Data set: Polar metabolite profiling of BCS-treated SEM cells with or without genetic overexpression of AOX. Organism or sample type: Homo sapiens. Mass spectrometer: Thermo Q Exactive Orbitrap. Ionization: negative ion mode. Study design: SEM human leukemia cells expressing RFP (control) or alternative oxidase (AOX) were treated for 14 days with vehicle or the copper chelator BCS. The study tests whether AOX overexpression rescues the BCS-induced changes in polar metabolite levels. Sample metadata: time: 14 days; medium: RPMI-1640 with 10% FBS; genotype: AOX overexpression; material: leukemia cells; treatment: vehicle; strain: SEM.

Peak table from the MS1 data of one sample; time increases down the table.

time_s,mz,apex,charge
437,406.993,3.3e5,-
437,292.011,3.2e5,-
437,203.020,2.5e5,-
437,157.087,2.3e5,-
437,407.027,2.0e5,-
437,304.067,1.9e5,-
437,165.067,1.9e5,-
437,365.173,1.9e5,-
437,334.990,1.7e5,-
437,151.026,1.7e5,-
437,191.010,1.7e5,-
437,407.063,1.6e5,-
437,425.003,1.6e5,-
437,217.016,1.5e5,-
437,270.101,1.5e5,-
437,431.094,1.5e5,-
437,219.014,1.4e5,-
437,152.035,1.3e5,-
437,153.019,1.3e5,-
437,502.981,1.2e5,-
437,387.821,1.2e5,-
437,244.007,1.2e5,-
437,291.024,1.1e5,-
437,117.075,9.1e4,-
437,227.092,8.9e4,-
437,130.998,8.2e4,-
437,360.995,7.7e4,-
437,411.047,7.5e4,-
437,127.040,7.4e4,-
437,161.046,7.1e4,-
437,353.975,6.7e4,-
437,494.068,6.2e4,-
438,241.020,6.8e5,-
438,579.001,1.7e5,-
438,275.996,1.0e6,1
438,112.988,6.7e5,-
438,126.905,5.4e5,-
438,423.059,2.4e5,-
438,319.987,2.3e5,-
438,183.988,1.7e5,-
